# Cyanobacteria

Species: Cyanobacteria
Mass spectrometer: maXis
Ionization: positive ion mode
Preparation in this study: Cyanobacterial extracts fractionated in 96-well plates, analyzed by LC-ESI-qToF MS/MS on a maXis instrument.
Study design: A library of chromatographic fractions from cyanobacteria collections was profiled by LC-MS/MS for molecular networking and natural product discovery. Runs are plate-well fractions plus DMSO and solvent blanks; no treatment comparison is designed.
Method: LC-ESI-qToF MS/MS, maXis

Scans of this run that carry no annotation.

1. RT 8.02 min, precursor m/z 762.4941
      m/z rel. int.
===================
 345.2404       100
 440.2349        28
 346.2442        25
 441.2389        12
 442.2272        11
 397.2685         6
 347.1883         6
 343.2254         6
 344.2307         5
 437.3336         5
 219.0973         4
 415.2089         4
 163.0777         4
 659.4472         4
 403.2884         4
 193.0520         4
 237.1667         4
 440.3273         3
 189.0921         3
 346.1989         3
 347.2433         3
 425.2682         3
 448.2094         3
 535.3765         3
 256.0296         3
 401.2136         3
 407.2292         3
 257.1482         3
 460.1739         3
 440.1717         3
 296.0507         3
 371.2622         3
 606.9348         3
 630.4286         3
 344.6926         3
 349.2596         3

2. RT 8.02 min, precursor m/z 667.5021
      m/z rel. int.
===================
 345.2396       100
 346.2474        38
 387.2375        12
 665.4281        12
 319.2230         9
 343.2267         9
 249.1458         9
 165.0525         9
 315.1343         9
 155.0839         9
 164.0802         9
 489.2497         9
 305.1669         8
 441.2325         8
 445.2324         8
 250.1744         8
 625.4285         8
 321.2395         8
 370.2777         8
 619.2347         8
 247.1493         8
 307.2277         8
 356.9026         8
 335.2363         7
 351.2686         7
 481.3885         7
 559.4301         7
 607.7046         7
 212.8165         7
 258.1157         7
 269.1070         7
 310.1814         7
 210.1058         7
 259.0851         7
 413.9411         7
 663.4534         7

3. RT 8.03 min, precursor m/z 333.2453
      m/z rel. int.
===================
 333.2425       100
 331.2650        32
 285.2256        17
 267.2080        14
 173.0967        12
 119.0872        10
 131.0904         9
 189.1699         8
 275.1968         7
 287.1943         7
 201.1689         7
 181.8747         6
 189.1334         6
 173.1391         6
 239.2518         6
 243.2087         6
 105.0696         6
  95.0842         5
 124.1184         5
 331.2157         5
 135.0059         5
 170.1055         5
 209.1526         5
 257.2240         5
 295.1138         5
 174.0880         5
 259.0598         5
 315.2370         5
 163.1482         5
 287.2235         5
 107.0986         5
 165.1652         5
 203.1429         5
 232.1781         5
 289.1633         5
 141.0663         5

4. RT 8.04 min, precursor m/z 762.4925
      m/z rel. int.
===================
 345.2423       100
 346.2412        39
 440.2342        38
 344.2313        12
 442.2354         9
 348.2367         9
 371.2570         7
 441.2385         7
 417.1900         6
 343.2273         6
 107.9692         6
 245.1560         6
 365.2688         6
 259.1494         6
 427.2336         6
 369.2529         5
 253.1571         5
 441.2818         5
 759.4470         5
 237.0873         5
 345.1621         5
 417.2672         5
 445.2535         5
 383.1746         5
 393.2049         5
 627.1667         5
 149.1317         5
 279.0867         5
 291.1932         5
 335.1748         5
 347.2491         5
 387.2236         5
 398.2825         5
 425.8818         5
 545.3336         5
 604.3015         5

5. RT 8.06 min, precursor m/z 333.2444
      m/z rel. int.
===================
 333.2401       100
 331.2624        36
 166.1691         7
 286.2222         7
 198.9542         7
 285.2224         7
 173.1367         6
 241.1884         6
 211.1543         6
 272.8705         6
 267.2043         6
 183.1192         6
 221.1539         6
 171.1139         6
 225.1559         6
 251.2050         6
 187.1537         6
 270.2020         6
 174.0856         6
 133.1006         6
 197.1344         6
 111.0777         5
 155.1140         5
 185.1399         5
 289.2245         5
 313.2704         5
 121.0984         5
 268.2097         5
 295.2064         5
 105.0658         5
  93.0679         5
 131.0913         5
 243.2009         5
 260.2108         5
 276.2064         5
 299.1916         5

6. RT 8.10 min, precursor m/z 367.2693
      m/z rel. int.
===================
 367.2641       100
 303.2645        33
 365.2777        16
 319.2190         5
 327.2281         5
 304.2696         5
 202.1207         4
 301.2059         4
 162.1368         4
 159.1187         4
 193.1187         4
 129.0741         4
 137.0968         4
 151.1113         4
 221.1508         4
 342.7752         4
 131.1049         4
 312.2913         4
 227.1734         3
 247.1660         3
 147.1248         3
 347.2576         3
 351.2021         3
 329.1799         3
 364.2812         3
 300.9595         3
 111.0399         3
 197.0170         3
 237.0783         3
 315.1031         3
 348.2296         3
 183.1138         3
 365.1396         3
 149.1369         3
 172.0415         3
 211.1225         3

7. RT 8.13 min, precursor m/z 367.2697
      m/z rel. int.
===================
 303.2653       100
 234.1316        54
 304.2670        42
 211.1138        40
 365.2807        38
 325.1513        27
 200.1655        26
 226.9606        25
 141.0688        23
 192.1712        23
 302.0926        23
 329.1924        23
 203.1714        23
 323.2582        22
 365.1438        22
 365.3680        22
 297.0893        22
 338.2086        22
 125.1001        21
 314.7536        21
 269.1598        21
 312.6852        21
 163.0805        20
 214.1977        20
 232.9823        20
 133.1057        19
 199.1647        19
 350.2819        19
 365.2054        19
 313.1709        18
 117.0864        18
 260.2044        18
 217.1925        17
 233.1159        17
 110.9749        17
 159.1187        17

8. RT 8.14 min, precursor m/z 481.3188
      m/z rel. int.
===================
 263.1629       100
 264.1703        30
 418.2638        14
 319.2202        14
 435.3040        10
 183.0707        10
 372.2428        10
 402.8299         9
 299.1503         9
 367.2489         9
 382.2876         9
 422.2811         9
 232.1207         9
 235.1348         9
 247.1414         8
 309.2192         8
 443.2248         8
 225.0614         8
 265.1634         8
 192.0917         7
 221.1479         7
 317.1724         7
 464.5276         7
 414.2735         7
 121.0634         7
 194.0821         7
 458.9807         7
 436.2717         7
 479.2822         7
 249.0623         7
 375.1755         7
 259.2041         7
 335.2516         7
 265.1861         6
 310.1820         6
 481.3130         6

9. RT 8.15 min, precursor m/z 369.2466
      m/z rel. int.
===================
 367.2615       100
 367.2077        28
 288.3246        24
 297.2122        22
 105.0740        21
 309.2046        20
 269.1625        19
 241.1632        18
 302.1889        18
 352.2985        18
 211.1493        17
 213.0110        17
 288.1996        16
 325.2065        16
 352.1977        16
 281.1542        16
 327.2354        16
 329.2567        16
 175.1104        16
 208.0375        16
 299.1848        16
 117.0689        15
 173.1442        15
 183.1108        15
 245.7979        15
 308.2259        15
 213.1794        14
 259.9568        14
 264.2469        14
 339.2148        14
 346.0383        14
 268.9308        13
 111.0774        13
 251.2045        13
 303.2648        13

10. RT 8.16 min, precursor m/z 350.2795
      m/z rel. int.
===================
 170.0975       100
 289.0683        95
 205.1495        91
 172.1117        83
 153.0836        81
 121.0609        78
 264.2728        78
 148.0381        75
 347.2718        75
 222.1279        71
 302.2615        71
 348.2252        71
 149.1026        69
 334.1703        69
 259.1267        68
 330.2827        68
 109.1007        66
 266.1993        66
 121.0960        65
 141.0922        65
 261.1900        63
 202.1515        62
 218.1783        60
 273.2283        60
 209.0718        58
 302.2131        58
 253.1062        57
 313.0893        57
 128.9473        55
 281.8986        55
 333.2723        55
 332.1328        54

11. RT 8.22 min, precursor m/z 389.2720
      m/z rel. int.
===================
 301.1779       100
 260.1754        84
 372.2585        27
 302.1785        26
 371.2550        24
 261.1776        18
 263.1618        17
 219.1353        14
 289.1767        11
 292.1643        11
 273.1763        10
 300.1687        10
 220.1451         9
 193.1192         9
 149.0228         7
 194.1257         7
 277.1782         7
 207.0966         7
 387.2343         7
 373.2663         6
 135.0761         6
 200.0808         5
 259.1624         5
 313.2444         5
 230.9096         5
 291.1762         5
 189.1689         5
 264.1685         5
 293.1700         5
 372.2177         5
 262.1836         5
 302.1027         5
 120.8488         5
 306.1723         5
 349.2820         5
 179.0794         4

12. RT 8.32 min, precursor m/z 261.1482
      m/z rel. int.
===================
 135.1216       100
 141.0594        93
 242.1069        90
 121.1028        88
 215.0663        85
 259.1144        83
 259.2970        83
 259.1240        81
 182.0815        71
 224.1402        66
 230.1276        66
 245.2295        61

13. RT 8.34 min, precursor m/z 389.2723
      m/z rel. int.
===================
 221.1147       100
 261.1457        52
 251.0491        27
 222.1206        27
 262.1509        21
 220.1429        11
 387.2452         7
 371.2573         6
 188.1255         5
 263.1493         5
 348.2830         5
 223.1188         5
 193.1257         5
 327.2428         5
 149.0180         4
 372.2702         4
 239.1200         4
 109.0989         4
 201.0815         4
 248.2343         4
 374.2708         4
 260.1418         4
  94.0494         3
 107.0308         3
 192.1194         3
 332.2643         3
 135.0755         3
 162.0635         3
 310.1175         3
 333.2732         3
 270.2611         3
 131.0823         3
 185.1495         3
 344.2283         3
  95.0863         3
 175.1053         3

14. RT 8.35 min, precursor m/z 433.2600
      m/z rel. int.
===================
 365.2639       100
 263.1628        22
 273.1530        22
 366.2682        21
 430.2562        12
 387.2482        11
 388.2464         9
 277.2027         7
 291.1919         7
 347.2617         7
 348.2699         7
 418.3171         7
  47.9209         7
 266.1547         7
 208.1099         7
 431.3482         7
 317.2046         6
 148.9136         6
 255.1335         6
 315.1868         6
 416.3135         6
 367.2781         6
 203.1830         6
 316.1956         6
 320.2698         6
 215.1394         5
 139.0723         5
 172.1278         5
 245.2219         5
 283.0262         5
 417.3330         5
 311.2273         5
 402.2116         5
 163.1086         5
 222.1611         5
 225.1602         5

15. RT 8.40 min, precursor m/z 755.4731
      m/z rel. int.
===================
 365.2644       100
 413.1860        55
 413.2667        44
 366.2695        37
 177.1236        23
 273.0294        22
 414.1895        17
 414.2644        16
 347.2504        13
 245.1167        12
 110.0350        11
 755.4635        10
 167.0601        10
 263.1604         9
 274.0383         9
 367.2716         9
 311.1777         7
 427.2502         7
 194.1327         7
 217.1250         7
 260.0791         7
 410.7623         7
 586.7952         7
 688.4774         7
 406.1626         6
 204.1076         6
 198.0319         6
 373.2318         6
 417.7877         6
 250.1182         6
 259.0502         6
 331.7073         6
 232.1357         6
 240.9968         6
 293.6871         6
 302.2204         6

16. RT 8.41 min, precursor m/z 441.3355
      m/z rel. int.
===================
 365.2646       100
 302.0768        17
 366.2711        15
 301.0733        13
 268.0788        13
 176.1310        10
 170.9993        10
 185.0967        10
 233.1978         9
 145.0975         9
 378.1924         9
 177.1224         8
 242.0763         8
 109.0967         8
 144.9538         8
 155.0173         8
 312.0873         8
 103.9819         8
 166.9855         8
 236.9679         8
 126.9819         8
 347.2605         8
 175.1133         8
 198.0991         8
 244.0640         8
 186.0924         8
 190.9985         8
 269.2967         8
 275.1162         8
 219.1377         7
 266.1490         7
 339.1457         7
 376.2126         7
 139.9957         7
 154.9826         7
 199.1056         7

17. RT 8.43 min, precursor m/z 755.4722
      m/z rel. int.
===================
 365.2653       100
 413.2692        37
 366.2699        36
 413.1852        35
 273.0291        18
 235.1295        18
 414.2688        18
 245.1136        15
 194.1238         8
 414.1888         7
 251.0484         6
 269.1265         6
 274.0305         6
 163.0715         6
 167.1092         6
 374.0669         6
 195.1536         6
 286.1541         6
 325.2736         5
 387.2557         5
 112.0401         5
 218.0879         5
 185.1034         5
 258.9130         5
 410.3034         5
 157.0927         5
 248.1528         5
 367.2730         5
 413.3839         5
 204.1110         5
 221.0890         5
 223.1259         5
 411.3210         5
 287.1443         4
 347.2522         4
 375.2799         4

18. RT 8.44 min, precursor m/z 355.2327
      m/z rel. int.
===================
 355.2289       100
 291.1931        17
 229.0726        16
 282.1849        16
 233.1373        13
 226.1300        12
 147.1225        11
 145.1025        10
 163.0044        10
 181.0495        10
 274.1966         9
 286.1809         9
 344.2430         9
 241.1206         9
 173.1341         9
 257.1010         8
 258.1132         8
 213.1364         8
 215.0664         8
 267.2084         8
 319.1527         8
 335.1789         8
 185.0520         8
 206.1228         8
 207.0378         7
 229.1268         7
 105.0702         7
 245.1066         7
 344.0621         7
 353.2564         7
 143.0822         7
 265.1701         7
 271.1120         7
 217.0959         7
 309.2404         6
 336.3053         6

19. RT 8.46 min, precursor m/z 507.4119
      m/z rel. int.
===================
 461.3623       100
 507.4085        84
 489.3919        40
 415.3200        36
 490.3963        32
 462.3634        29
 463.3770        27
 443.3548        27
 397.3039        26
 416.3383        22
 131.0838        21
 159.1174        18
 257.1214        18
 163.1137        16
 347.2516        16
 399.3236        15
 379.2925        15
 268.1782        15
 121.1005        14
 147.1191        14
 173.1287        14
 167.0884        12
 349.2740        12
 457.2347        12
 137.1363        12
 259.1756        12
 343.2320        12
 137.0967        12
 505.3290        11
 254.1649        11
 425.3453        11
 174.1414        11
 235.1310        11
 283.2367        11
 279.2438        10
 371.2667        10

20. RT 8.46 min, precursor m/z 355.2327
      m/z rel. int.
===================
 355.2276       100
 282.1896        19
 220.1225        12
 290.1876        11
 147.1127        10
 181.0963         9
 153.1282         9
 240.1174         9
 118.0700         8
 291.1866         8
 120.0563         8
 177.0960         8
 263.2264         8
 137.0991         8
 279.2365         8
 195.1172         7
 118.0852         7
 183.1434         7
 296.2086         7
 237.1395         7
 275.1747         7
 353.1547         7
 107.0822         7
 167.0344         7
 173.0895         7
 291.6927         7
 293.6871         7
 185.0491         7
 344.7375         7
 155.0867         7
 279.2697         7
 136.0853         6
 239.0551         6
 281.1046         6
 227.1794         6
 311.1812         6

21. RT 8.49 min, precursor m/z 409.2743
      m/z rel. int.
===================
 251.0435       100
 263.1643        69
 252.0523        66
 264.1648        57
 351.2286        49
 205.0826        48
 407.3155        48
 235.1493        35
 337.2433        35
 181.1270        34
 273.0302        34
 279.2312        34
 109.0656        34
 187.1606        33
 298.1773        33
 177.1608        32
 270.9709        32
 112.1095        32
 371.7192        32
 150.1298        31
 243.2132        30
 351.1387        30
 229.0785        29
 274.1470        29
 407.2544        29
 159.1011        28
 125.0956        27
 369.1729        27
 166.1152        27
 387.2592        27
 135.1147        26
 177.0669        26
 307.1864        26
 366.2921        26
 206.0855        25
 247.0788        25

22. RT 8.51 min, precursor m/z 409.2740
      m/z rel. int.
===================
 351.2235       100
 366.2160        54
 140.1109        52
 173.0710        52
 270.1003        51
 289.1429        51
 169.1105        48
 352.2390        47
 366.2960        47
 264.1533        45
 331.2780        44
 256.0681        43
 267.1462        40
 377.0965        40
 164.0727        39
 263.1588        39
 307.2559        39
 125.1288        38
 156.1338        38
 235.1264        38
 319.2197        38
 233.0336        37
 271.0165        37
 345.2360        36
 335.1929        35
 357.2675        35
 361.2646        35
 205.0898        34
 269.1007        34
 297.7168        34
 304.1289        34
 407.2328        34
 161.1047        33
 186.1004        33
 317.1570        33
 325.2723        33

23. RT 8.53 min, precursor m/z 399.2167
      m/z rel. int.
===================
 399.2121       100
 397.2719        13
 385.6550        10
 321.2387         9
 267.1525         8
 191.1825         8
 156.1450         7
 175.1131         7
 332.9019         7
 299.1704         7
 397.3029         7
 217.1657         7
 255.1804         7
 300.1369         7
 381.6764         7
 219.1020         6
 253.9267         6
 257.0078         6
 279.2460         6
 124.1138         6
 135.0011         6
 168.0745         6
 165.0628         6
 223.2055         6
 287.3256         6
 149.1293         6
 167.1242         6
 287.1367         6
 325.2511         6
 173.1284         6
 323.2486         6
 371.1932         6
 204.9557         6
 227.8782         6
 231.0818         6
 277.1986         6

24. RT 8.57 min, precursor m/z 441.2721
      m/z rel. int.
===================
 411.2563       100
 331.2624        73
 145.1117        44
 328.1349        44
 273.0573        43
 335.2764        43
 243.1135        38
 438.4162        37
 181.1749        36
 420.8098        36
 254.2564        35
 332.2594        35
 396.1529        35
 324.3046        35
 275.1190        34
 317.0938        33
 369.1684        33
 231.0485        32
 315.1625        32
 345.2172        32
 412.2484        32
 439.2372        32
 249.1811        31
 269.1886        31
 370.2241        30
 411.2941        30
 438.2506        30
 327.2310        29
 268.1418        28
 353.2343        28
 401.0940        28
 407.2734        28

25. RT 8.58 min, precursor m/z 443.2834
      m/z rel. int.
===================
 441.2599       100
 412.2545        42
 365.2684        40
 411.2463        39
 171.1472        34
 178.0766        33
 395.3571        32
 355.2581        31
 417.2340        29
 178.1058        27
 352.0444        27
 293.1174        26
 441.7809        26
 373.2695        25
 177.1221        24
 319.2192        24
 441.7497        24
 122.0962        24
 143.0841        24
 305.9074        24
 327.2336        24
 331.2585        24
 427.3110        24
 405.1921        23
 441.6837        23
 133.1008        23
 284.0804        23
 407.4458        22
 409.2509        22
 156.9924        22
 255.2597        22
 413.2611        22
 441.3785        22
 167.0469        21
 380.1852        21
 409.2992        21

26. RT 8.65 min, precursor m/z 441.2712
      m/z rel. int.
===================
 441.2648       100
 331.2620        70
 411.2552        59
 412.2616        25
 373.2759        22
 332.2560        18
 438.2549        13
 351.2333        10
 387.1849        10
 188.0598        10
 392.2476         9
 239.0336         9
 342.3261         9
 165.0963         9
 324.3519         9
 188.9886         8
 314.0834         8
 325.1370         8
 342.2304         8
 346.2352         8
 350.2335         8
 424.3366         8
 151.0771         8
 307.8564         8
 372.1644         8
 439.3340         8
 141.9990         8
 428.3203         8
 111.0525         8
 426.2477         8
 149.0203         7
 362.2358         7
 366.2774         7
 411.3303         7
 158.8528         7
 232.1298         7

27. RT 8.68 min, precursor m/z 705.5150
      m/z rel. int.
===================
 381.2430       100
 347.2582        80
 382.2434        42
 348.2636        16
 226.9534        14
 349.2645        10
 383.2217        10
 383.2539        10
 703.4634         9
 185.1278         8
 224.1017         8
 411.2954         7
 575.2822         7
 151.0748         7
 158.9709         7
 350.1855         7
 271.2727         6
 311.0062         6
 208.1042         6
 371.1829         6
 640.3245         6
 143.0822         6
 163.0756         6
 331.1773         6
 411.2510         6
 258.1549         6
 306.0581         6
 375.2706         6
 702.4866         6
 291.1429         6
 702.4128         6
 333.2733         6
 138.9785         5
 360.2867         5
 383.1754         5
 550.4290         5

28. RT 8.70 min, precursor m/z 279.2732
      m/z rel. int.
===================
 251.2397       100
 252.2426        36
 235.2077        21
 277.1745        17
 191.1786        15
 149.1344        12
 149.1590        11
 173.1631         9
 233.2269         9
 105.0356         9
 113.1019         9
 147.1226         9
 141.1257         8
 177.1413         8
 233.1922         8
 109.1007         8
 171.1219         8
 111.1155         8
 189.1639         8
 223.2137         8
 259.2365         8
  97.1029         8
 127.0817         8
 137.1296         8
 165.0582         8
 277.1282         8
 277.2127         8
 231.9301         7
 265.1767         7
 155.1835         7
 277.2492         7
 217.2036         7
 235.9466         7
 121.1007         7
 123.1144         7
 131.0732         7

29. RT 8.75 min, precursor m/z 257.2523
      m/z rel. int.
===================
 117.0884       100
 103.0742        82
 145.1245        72
 139.1160        66
 131.1072        64
 195.1849        63
 201.1880        60
 255.1236        51
 163.1482        47
 240.1267        45
  97.0596        44
 104.0750        44
 140.1146        44
 153.1272        43
 219.2205        43
 150.1371        42
 187.9670        41
 215.2068        41
 101.0620        40
 216.1149        40
 123.1168        40
 213.0578        40
 225.1241        40
 127.1555        38
 126.0944        37
 141.1279        37
 177.0960        37
  93.0740        35
 107.0883        35
 112.8924        34
 125.1267        34
 128.9746        34
 181.1190        34
  97.1027        34
 125.0928        34
 143.1510        34

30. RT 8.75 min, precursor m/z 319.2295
      m/z rel. int.
===================
 319.2252       100
 317.2028        13
 285.2659         6
 242.2338         6
 307.2178         5
 280.2294         5
 192.1606         4
 281.2581         4
 314.2067         4
 145.1023         4
 163.0830         4
 237.1640         4
 155.0099         4
 301.2598         4
 294.2295         4
 241.2347         4
 313.2060         4
 133.1034         4
 227.1404         4
 317.1619         4
 269.2119         3
 317.1176         3
